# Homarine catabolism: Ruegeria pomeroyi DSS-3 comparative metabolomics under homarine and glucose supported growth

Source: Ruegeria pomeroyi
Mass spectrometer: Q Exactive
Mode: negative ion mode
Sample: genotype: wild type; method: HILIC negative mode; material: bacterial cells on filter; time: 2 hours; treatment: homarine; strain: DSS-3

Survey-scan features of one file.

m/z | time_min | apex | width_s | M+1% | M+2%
569.236 | 1.41 | 3.4e4 | 13 | - | -
329.128 | 1.41 | 3.4e4 | 7 | - | -
269.139 | 1.41 | 3.3e4 | 4 | - | -
423.296 | 1.43 | 8.7e4 | 19 | 46 | -
273.003 | 1.43 | 7.6e4 | 9 | - | -
391.125 | 1.43 | 7.0e4 | 8 | - | -
401.088 | 1.44 | 1.5e5 | 11 | - | -
241.072 | 1.44 | 9.3e4 | 20 | - | -
248.582 | 1.44 | 6.9e4 | 13 | - | -
345.171 | 1.44 | 5.6e4 | 17 | - | -
363.239 | 1.44 | 5.1e4 | 10 | - | -
549.103 | 1.44 | 4.0e4 | 6 | - | -
171.138 | 1.46 | 1.6e5 | 12 | - | -
190.073 | 1.46 | 4.1e4 | 20 | - | -
319.103 | 1.47 | 1.1e5 | 7 | - | -
108.019 | 1.47 | 9.0e4 | 5 | - | -
71.013 | 1.47 | 8.3e4 | 28 | - | -
253.145 | 1.47 | 6.2e4 | 16 | - | -
539.234 | 1.47 | 4.1e4 | 12 | - | -
227.165 | 1.47 | 4.0e4 | 9 | - | -
567.266 | 1.47 | 3.8e4 | 8 | - | -
213.149 | 1.49 | 6.5e4 | 9 | - | -
313.145 | 1.49 | 5.8e4 | 16 | - | -
187.133 | 1.49 | 3.9e4 | 9 | - | -
317.043 | 1.49 | 3.7e4 | 6 | - | -
269.248 | 1.49 | 3.6e4 | 10 | - | -
112.998 | 1.50 | 1.2e5 | 134 | - | -
173.118 | 1.50 | 6.5e4 | 14 | - | -
162.981 | 1.50 | 5.1e4 | 10 | - | -
305.139 | 1.50 | 4.7e4 | 20 | - | -
80.916 | 1.50 | 3.5e4 | 15 | - | -
199.133 | 1.52 | 2.1e5 | 10 | 16 | -
312.146 | 1.52 | 1.5e5 | 15 | 33 | -
173.005 | 1.52 | 4.3e4 | 7 | - | -
347.186 | 1.52 | 3.8e4 | 13 | - | -
141.001 | 1.54 | 9.3e4 | 25 | - | -
221.081 | 1.54 | 6.7e4 | 9 | - | -
211.133 | 1.54 | 4.0e4 | 10 | - | -
267.124 | 1.54 | 3.8e4 | 15 | - | -
288.998 | 1.55 | 1.6e5 | 11 | - | -
201.113 | 1.55 | 5.7e4 | 14 | - | -
307.212 | 1.55 | 4.6e4 | 9 | - | -
177.091 | 1.55 | 3.4e4 | 6 | - | -
365.254 | 1.57 | 1.2e5 | 19 | - | -
61.026 | 1.57 | 5.9e4 | 17 | - | -
329.139 | 1.57 | 4.6e4 | 16 | - | -
115.006 | 1.57 | 3.7e4 | 28 | - | -
193.108 | 1.58 | 5.3e4 | 11 | - | -
61.014 | 1.58 | 5.1e4 | 14 | - | -
283.630 | 1.58 | 4.6e4 | 54 | - | -
148.112 | 1.58 | 3.9e4 | 20 | - | -
226.962 | 1.58 | 3.7e4 | 13 | - | -
199.097 | 1.58 | 3.6e4 | 10 | - | -
165.077 | 1.58 | 3.6e4 | 9 | - | -
305.197 | 1.58 | 3.4e4 | 10 | - | -
283.637 | 1.60 | 4.4e4 | 430 | - | -
319.140 | 1.61 | 1.9e5 | 9 | - | -
227.092 | 1.61 | 1.5e5 | 14 | - | -
185.118 | 1.61 | 1.3e5 | 8 | - | -
61.016 | 1.61 | 6.2e4 | 11 | - | -
211.277 | 1.61 | 3.7e4 | 25 | - | -
80.965 | 1.61 | 3.4e4 | 6 | - | -
257.239 | 1.61 | 3.4e4 | 11 | - | -
212.877 | 1.61 | 3.3e4 | 7 | - | -
179.034 | 1.63 | 1.1e5 | 7 | - | -
221.118 | 1.63 | 5.3e4 | 7 | - | -
275.114 | 1.63 | 5.2e4 | 12 | - | -
162.078 | 1.63 | 4.6e4 | 6 | - | -
173.022 | 1.63 | 4.2e4 | 5 | - | -
162.019 | 1.63 | 4.2e4 | 6 | - | -
503.144 | 1.63 | 3.6e4 | 8 | - | -
157.011 | 1.64 | 4.3e4 | 38 | - | -
165.040 | 1.66 | 8.0e4 | 7 | - | -
72.992 | 1.66 | 5.3e4 | 41 | - | -
103.039 | 1.67 | 1.3e5 | 9 | - | -
197.081 | 1.67 | 8.9e4 | 7 | - | -
159.007 | 1.67 | 5.4e4 | 8 | - | -
172.062 | 1.67 | 4.3e4 | 5 | - | -
208.098 | 1.67 | 3.8e4 | 5 | - | -
113.076 | 1.69 | 6.7e4 | 6 | - | -
96.984 | 1.69 | 4.0e4 | 10 | - | -
474.286 | 1.69 | 3.9e4 | 43 | - | -
250.145 | 1.69 | 3.8e4 | 7 | - | -
61.027 | 1.70 | 4.1e4 | 8 | - | -
227.056 | 1.70 | 3.8e4 | 9 | - | -
82.960 | 1.70 | 3.4e4 | 9 | - | -
242.176 | 1.72 | 1.7e5 | 9 | - | -
165.019 | 1.72 | 5.3e4 | 18 | - | -
114.935 | 1.73 | 4.0e4 | 12 | - | -
171.102 | 1.75 | 2.8e5 | 13 | 11 | -
333.119 | 1.75 | 1.4e5 | 9 | - | -
182.154 | 1.75 | 5.6e4 | 12 | - | -
143.070 | 1.75 | 4.1e4 | 17 | - | -
225.077 | 1.75 | 3.8e4 | 17 | - | -
226.957 | 1.75 | 3.4e4 | 5 | - | -
145.086 | 1.76 | 5.9e4 | 7 | - | -
118.926 | 1.76 | 3.6e4 | 12 | - | -
61.016 | 1.78 | 6.3e4 | 5 | - | -
273.098 | 1.78 | 4.9e4 | 12 | - | -
61.004 | 1.78 | 4.1e4 | 5 | - | -
199.061 | 1.78 | 4.1e4 | 9 | - | -
139.050 | 1.78 | 3.5e4 | 6 | - | -
300.170 | 1.79 | 3.4e4 | 10 | - | -
152.034 | 1.81 | 4.3e4 | 17 | - | -
130.040 | 1.84 | 1.6e5 | 6 | - | -
152.017 | 1.84 | 6.7e4 | 8 | - | -
198.078 | 1.84 | 6.4e4 | 11 | - | -
189.077 | 1.84 | 6.0e4 | 4 | - | -
218.996 | 1.84 | 6.0e4 | 10 | - | -
212.005 | 1.84 | 5.4e4 | 8 | - | -
170.996 | 1.84 | 4.4e4 | 30 | - | -
119.024 | 1.84 | 4.0e4 | 6 | - | -
225.007 | 1.84 | 3.5e4 | 8 | - | -
228.160 | 1.84 | 3.4e4 | 6 | - | -
145.051 | 1.86 | 3.1e5 | 5 | - | -
92.024 | 1.86 | 3.1e5 | 5 | - | -
121.051 | 1.86 | 2.0e5 | 7 | - | -
131.035 | 1.86 | 2.0e5 | 5 | - | -
133.051 | 1.86 | 1.8e5 | 5 | - | -
122.035 | 1.86 | 1.5e5 | 4 | - | -
150.066 | 1.86 | 1.4e5 | 5 | - | -
159.067 | 1.86 | 1.3e5 | 5 | - | -
66.009 | 1.86 | 1.3e5 | 5 | - | -
67.029 | 1.86 | 8.2e4 | 12 | - | -
76.987 | 1.86 | 6.9e4 | 16 | - | -
90.009 | 1.86 | 5.5e4 | 14 | - | -
146.035 | 1.86 | 4.0e4 | 6 | - | -
152.046 | 1.86 | 3.9e4 | 6 | - | -
84.019 | 1.86 | 3.6e4 | 6 | - | -
381.089 | 1.87 | 7.7e4 | 10 | - | -
375.130 | 1.87 | 4.8e4 | 8 | - | -
196.010 | 1.89 | 1.0e5 | 9 | - | -
217.042 | 1.89 | 6.2e4 | 7 | - | -
285.271 | 1.89 | 4.3e4 | 13 | - | -
122.966 | 1.89 | 3.8e4 | 25 | - | -
248.080 | 1.89 | 3.5e4 | 11 | - | -
61.017 | 1.90 | 8.0e4 | 7 | - | -
187.133 | 1.90 | 6.4e4 | 7 | - | -
255.087 | 1.92 | 9.5e4 | 10 | - | -
199.097 | 1.92 | 5.0e4 | 13 | - | -
199.007 | 1.93 | 2.1e5 | 7 | - | -
129.055 | 1.93 | 7.3e4 | 15 | - | -
179.034 | 1.93 | 4.3e4 | 6 | - | -
224.985 | 1.95 | 3.5e5 | 8 | - | -
183.102 | 1.95 | 1.7e5 | 6 | - | -
88.003 | 1.95 | 1.0e5 | 43 | - | -
61.036 | 1.95 | 9.6e4 | 51 | - | -
107.037 | 1.95 | 4.2e4 | 41 | - | -
72.992 | 1.95 | 4.1e4 | 14 | - | -
137.023 | 1.96 | 1.1e5 | 6 | - | -
159.102 | 1.96 | 7.7e4 | 9 | - | -
117.091 | 1.96 | 6.2e4 | 51 | - | -
296.142 | 1.96 | 5.7e4 | 13 | - | -
61.027 | 1.96 | 4.1e4 | 7 | - | -
87.019 | 1.96 | 3.9e4 | 23 | - | -
195.905 | 1.96 | 3.9e4 | 25 | - | -
201.077 | 1.96 | 3.5e4 | 18 | - | -
120.056 | 1.98 | 3.0e5 | 6 | - | -
157.051 | 1.98 | 2.5e5 | 5 | - | -
107.043 | 1.98 | 2.4e5 | 6 | - | -
171.067 | 1.98 | 2.3e5 | 4 | - | -
130.040 | 1.98 | 2.3e5 | 5 | - | -
131.035 | 1.98 | 2.1e5 | 5 | - | -
148.070 | 1.98 | 1.9e5 | 9 | - | -
136.051 | 1.98 | 1.9e5 | 6 | - | -
159.067 | 1.98 | 1.7e5 | 6 | - | -
147.067 | 1.98 | 1.6e5 | 6 | - | -
186.078 | 1.98 | 1.3e5 | 6 | - | -
144.056 | 1.98 | 1.2e5 | 4 | - | -
90.009 | 1.98 | 1.1e5 | 6 | - | -
172.062 | 1.98 | 1.0e5 | 4 | - | -
175.062 | 1.98 | 9.5e4 | 6 | - | -
360.239 | 1.98 | 9.2e4 | 10 | - | -
198.078 | 1.98 | 8.8e4 | 4 | - | -
189.077 | 1.98 | 8.6e4 | 6 | - | -
162.078 | 1.98 | 7.4e4 | 16 | - | -
149.046 | 1.98 | 6.8e4 | 9 | - | -
133.059 | 1.98 | 6.1e4 | 7 | - | -
183.067 | 1.98 | 4.5e4 | 13 | - | -
174.078 | 1.98 | 4.4e4 | 7 | - | -
116.024 | 1.98 | 4.4e4 | 4 | - | -
165.077 | 1.98 | 4.2e4 | 9 | - | -
219.175 | 1.98 | 4.0e4 | 15 | - | -
145.051 | 1.99 | 3.0e5 | 6 | - | -
187.061 | 1.99 | 1.6e5 | 7 | - | -
163.039 | 1.99 | 1.4e5 | 7 | - | -
305.124 | 1.99 | 9.2e4 | 7 | - | -
93.008 | 1.99 | 8.8e4 | 8 | - | -
161.082 | 1.99 | 6.9e4 | 27 | - | -
183.081 | 1.99 | 6.2e4 | 9 | - | -
135.055 | 1.99 | 5.1e4 | 10 | - | -
215.092 | 1.99 | 4.7e4 | 6 | - | -
114.935 | 1.99 | 4.5e4 | 19 | - | -
250.145 | 2.01 | 3.9e4 | 21 | - | -
200.094 | 2.01 | 3.5e4 | 7 | - | -
138.019 | 2.03 | 3.1e5 | 8 | - | -
157.086 | 2.03 | 1.3e5 | 19 | - | -
150.082 | 2.03 | 4.3e4 | 8 | - | -
215.056 | 2.03 | 3.7e4 | 8 | - | -
164.034 | 2.04 | 7.4e4 | 9 | - | -
125.076 | 2.04 | 6.2e4 | 9 | - | -
226.949 | 2.04 | 4.2e4 | 14 | - | -
146.024 | 2.06 | 2.2e5 | 11 | - | -
169.066 | 2.06 | 1.8e5 | 6 | - | -
131.070 | 2.06 | 1.2e5 | 6 | - | -
61.002 | 2.06 | 8.5e4 | 5 | - | -
373.081 | 2.06 | 6.4e4 | 7 | - | -
150.049 | 2.07 | 5.9e4 | 9 | - | -
213.043 | 2.09 | 6.0e4 | 5 | - | -
165.040 | 2.09 | 3.9e4 | 10 | - | -
162.959 | 2.09 | 3.8e4 | 5 | - | -
294.179 | 2.09 | 3.5e4 | 9 | - | -
117.928 | 2.10 | 9.6e4 | 67 | - | -
245.103 | 2.10 | 4.8e4 | 6 | - | -
156.996 | 2.10 | 3.7e4 | 7 | - | -
337.331 | 2.10 | 3.5e4 | 26 | - | -
98.955 | 2.12 | 3.8e5 | 16 | - | -
135.044 | 2.12 | 1.3e5 | 6 | - | -
363.130 | 2.12 | 7.8e4 | 6 | - | -
67.029 | 2.12 | 7.3e4 | 6 | - | -
61.014 | 2.13 | 6.6e4 | 30 | - | -
77.968 | 2.13 | 4.6e4 | 18 | - | -
164.020 | 2.15 | 1.1e5 | 7 | - | -
151.092 | 2.15 | 7.3e4 | 10 | - | -
351.130 | 2.15 | 5.1e4 | 5 | - | -
131.035 | 2.16 | 2.1e5 | 4 | - | -
122.035 | 2.16 | 1.5e5 | 8 | - | -
173.082 | 2.16 | 1.2e5 | 9 | - | -
146.071 | 2.16 | 1.1e5 | 4 | - | -
76.987 | 2.16 | 6.9e4 | 14 | - | -
172.062 | 2.16 | 6.0e4 | 7 | - | -
165.078 | 2.16 | 5.9e4 | 23 | - | -
169.008 | 2.18 | 2.5e5 | 5 | - | -
185.082 | 2.18 | 8.6e4 | 9 | - | -
115.039 | 2.18 | 7.4e4 | 7 | - | -
173.118 | 2.18 | 7.2e4 | 8 | - | -
193.108 | 2.18 | 5.4e4 | 7 | - | -
248.080 | 2.18 | 3.7e4 | 12 | - | -
137.075 | 2.20 | 1.2e5 | 3 | - | -
139.092 | 2.20 | 1.0e5 | 5 | - | -
91.021 | 2.21 | 3.4e5 | 6 | - | -
166.080 | 2.21 | 1.7e5 | 6 | - | -
207.102 | 2.21 | 1.4e5 | 5 | - | -
331.167 | 2.21 | 7.4e4 | 5 | - | -
61.026 | 2.21 | 3.8e4 | 18 | - | -
137.076 | 2.23 | 2.6e5 | 3 | - | -
203.056 | 2.23 | 2.3e5 | 4 | - | -
136.070 | 2.23 | 1.9e5 | 6 | - | -
159.102 | 2.23 | 1.6e5 | 4 | - | -
143.070 | 2.23 | 1.1e5 | 7 | - | -
177.019 | 2.23 | 1.0e5 | 4 | - | -
179.034 | 2.23 | 9.1e4 | 3 | - | -
199.061 | 2.23 | 9.0e4 | 6 | - | -
201.077 | 2.23 | 7.5e4 | 6 | - | -
259.082 | 2.23 | 7.4e4 | 6 | - | -
187.097 | 2.23 | 5.6e4 | 6 | - | -
227.056 | 2.23 | 5.3e4 | 11 | - | -
226.943 | 2.23 | 4.7e4 | 17 | - | -
111.044 | 2.23 | 3.5e4 | 7 | - | -
313.072 | 2.24 | 3.5e5 | 4 | - | -
284.069 | 2.24 | 2.8e5 | 4 | - | -
245.067 | 2.24 | 1.5e5 | 4 | - | -
215.100 | 2.24 | 1.5e5 | 6 | 39 | -
150.001 | 2.24 | 1.5e5 | 3 | - | -
154.050 | 2.24 | 1.3e5 | 4 | - | -
129.055 | 2.24 | 9.8e4 | 7 | - | -
173.045 | 2.24 | 8.8e4 | 9 | - | -
143.034 | 2.24 | 6.0e4 | 5 | - | -
165.019 | 2.24 | 4.0e4 | 24 | - | -
188.092 | 2.26 | 9.0e4 | 18 | - | -
61.017 | 2.26 | 8.2e4 | 10 | - | -
431.208 | 2.26 | 6.1e4 | 5 | - | -
72.992 | 2.26 | 5.2e4 | 6 | - | -
61.004 | 2.26 | 4.9e4 | 8 | - | -
186.113 | 2.26 | 4.4e4 | 5 | - | -
61.010 | 2.26 | 3.8e4 | 7 | - | -
133.051 | 2.29 | 3.7e5 | 4 | - | -
148.051 | 2.29 | 3.4e5 | 4 | - | -
163.062 | 2.29 | 3.3e5 | 5 | - | -
66.009 | 2.29 | 3.3e5 | 4 | - | -
136.051 | 2.29 | 3.2e5 | 4 | - | -
134.035 | 2.29 | 3.1e5 | 4 | - | -
122.035 | 2.29 | 2.9e5 | 4 | - | -
124.051 | 2.29 | 2.4e5 | 4 | - | -
147.067 | 2.29 | 2.1e5 | 4 | - | -
131.035 | 2.29 | 2.0e5 | 5 | - | -
100.945 | 2.29 | 2.0e5 | 284 | - | -
159.067 | 2.29 | 1.8e5 | 5 | - | -
95.024 | 2.29 | 1.8e5 | 6 | - | -
135.067 | 2.29 | 1.7e5 | 5 | - | -
177.077 | 2.29 | 1.6e5 | 4 | - | -
85.028 | 2.29 | 1.6e5 | 143 | - | -
175.062 | 2.29 | 1.6e5 | 4 | - | -
108.019 | 2.29 | 1.3e5 | 7 | - | -
189.077 | 2.29 | 1.2e5 | 7 | - | -
202.073 | 2.29 | 1.1e5 | 6 | - | -
152.046 | 2.29 | 1.0e5 | 10 | - | -
137.035 | 2.29 | 9.8e4 | 16 | - | -
149.046 | 2.29 | 9.6e4 | 9 | - | -
161.046 | 2.29 | 9.3e4 | 11 | - | -
146.035 | 2.29 | 8.6e4 | 8 | - | -
190.073 | 2.29 | 8.1e4 | 5 | - | -
139.050 | 2.29 | 7.6e4 | 6 | - | -
119.024 | 2.29 | 7.3e4 | 7 | - | -
160.051 | 2.29 | 6.8e4 | 5 | - | -
67.029 | 2.29 | 6.6e4 | 15 | - | -
112.039 | 2.29 | 6.4e4 | 8 | - | -
84.019 | 2.29 | 6.3e4 | 19 | - | -
94.029 | 2.29 | 6.1e4 | 27 | - | -
140.046 | 2.29 | 6.1e4 | 21 | - | -
133.040 | 2.29 | 5.7e4 | 6 | - | -
135.970 | 2.29 | 5.4e4 | 38 | - | -
98.035 | 2.29 | 5.3e4 | 9 | - | -
123.019 | 2.29 | 5.0e4 | 31 | - | -
120.020 | 2.29 | 4.9e4 | 8 | - | -
183.067 | 2.29 | 4.8e4 | 21 | - | -
165.040 | 2.29 | 4.0e4 | 8 | - | -
126.030 | 2.29 | 3.9e4 | 11 | - | -
164.899 | 2.32 | 5.6e4 | 8 | - | -
228.070 | 2.32 | 3.9e4 | 4 | - | -
194.905 | 2.34 | 3.1e5 | 139 | - | -
169.097 | 2.35 | 8.2e4 | 39 | - | -
164.034 | 2.35 | 4.0e4 | 46 | - | -
162.902 | 2.37 | 8.5e4 | 14 | - | -
128.009 | 2.37 | 6.0e4 | 52 | - | -
116.034 | 2.37 | 4.8e4 | 17 | - | -
138.030 | 2.37 | 3.9e4 | 13 | - | -
133.059 | 2.37 | 3.8e4 | 8 | - | -
233.066 | 2.38 | 2.3e5 | 19 | - | -
126.904 | 2.38 | 3.9e4 | 9 | - | -
80.916 | 2.38 | 3.9e4 | 54 | - | -
156.066 | 2.38 | 3.9e4 | 11 | - | -
84.027 | 2.38 | 3.5e4 | 11 | - | -
87.044 | 2.40 | 1.8e5 | 29 | - | -
76.987 | 2.40 | 7.9e4 | 15 | - | -
162.959 | 2.41 | 5.5e4 | 58 | - | -
215.056 | 2.41 | 5.1e4 | 10 | - | -
123.901 | 2.41 | 4.5e4 | 63 | - | -
115.006 | 2.41 | 4.3e4 | 71 | - | -
170.996 | 2.43 | 5.0e4 | 22 | - | -
61.027 | 2.43 | 4.7e4 | 15 | - | -
119.060 | 2.43 | 4.1e4 | 30 | - | -
61.017 | 2.44 | 7.4e4 | 10 | - | -
195.905 | 2.44 | 5.7e4 | 38 | - | -
87.019 | 2.44 | 4.4e4 | 7 | - | -
88.987 | 2.44 | 4.3e4 | 18 | - | -
200.094 | 2.48 | 4.6e4 | 29 | - | -
188.939 | 2.48 | 4.4e4 | 54 | - | -
158.046 | 2.48 | 4.0e4 | 7 | - | -
201.077 | 2.48 | 3.4e4 | 8 | - | -
89.013 | 2.49 | 7.7e4 | 4 | - | -
198.078 | 2.49 | 7.2e4 | 17 | - | -
152.985 | 2.49 | 5.7e4 | 21 | - | -
210.078 | 2.49 | 4.7e4 | 22 | - | -
154.998 | 2.49 | 4.2e4 | 10 | - | -
226.936 | 2.49 | 4.1e4 | 17 | - | -
110.043 | 2.49 | 4.1e4 | 7 | - | -
118.926 | 2.49 | 3.5e4 | 24 | - | -
108.039 | 2.49 | 3.4e4 | 11 | - | -
157.011 | 2.51 | 4.1e4 | 18 | - | -
214.081 | 2.52 | 1.2e5 | 27 | - | -
61.027 | 2.52 | 4.3e4 | 8 | - | -
140.009 | 2.54 | 6.5e4 | 33 | - | -
339.200 | 2.54 | 3.4e4 | 9 | - | -
146.965 | 2.55 | 5.8e4 | 46 | - | -
101.034 | 2.55 | 3.6e4 | 31 | - | -
150.066 | 2.57 | 1.8e5 | 4 | - | -
173.082 | 2.57 | 1.1e5 | 4 | - | -
107.024 | 2.57 | 1.0e5 | 5 | - | -
162.067 | 2.57 | 9.2e4 | 8 | - | -
162.078 | 2.57 | 6.9e4 | 7 | - | -
248.080 | 2.57 | 5.0e4 | 15 | - | -
164.046 | 2.57 | 4.3e4 | 18 | - | -
135.055 | 2.57 | 4.1e4 | 8 | - | -
123.067 | 2.57 | 4.1e4 | 7 | - | -
116.024 | 2.57 | 4.1e4 | 23 | - | -
133.059 | 2.57 | 4.0e4 | 8 | - | -
107.037 | 2.59 | 4.2e4 | 28 | - | -
160.051 | 2.59 | 4.2e4 | 5 | - | -
84.019 | 2.59 | 4.2e4 | 11 | - | -
215.056 | 2.59 | 3.7e4 | 10 | - | -
272.883 | 2.60 | 6.1e4 | 11 | - | -
226.933 | 2.60 | 3.6e4 | 11 | - | -
96.959 | 2.62 | 2.5e5 | 20 | - | -
157.011 | 2.62 | 4.3e4 | 5 | - | -
85.039 | 2.63 | 5.8e4 | 7 | - | -
166.957 | 2.65 | 3.7e4 | 11 | - | -
221.081 | 2.65 | 3.5e4 | 27 | - | -
115.075 | 2.66 | 1.2e5 | 13 | - | -
61.016 | 2.66 | 6.2e4 | 9 | - | -
228.070 | 2.66 | 3.9e4 | 31 | - | -
474.286 | 2.66 | 3.9e4 | 13 | - | -
71.013 | 2.70 | 4.7e4 | 4 | - | -
61.017 | 2.76 | 4.1e4 | 9 | - | -
155.946 | 2.77 | 3.6e4 | 10 | - | -
72.992 | 2.77 | 3.4e4 | 7 | - | -
138.030 | 2.77 | 3.3e4 | 18 | - | -
474.286 | 2.79 | 3.9e4 | 48 | - | -
285.271 | 2.79 | 3.8e4 | 11 | - | -
219.175 | 2.79 | 3.3e4 | 9 | - | -
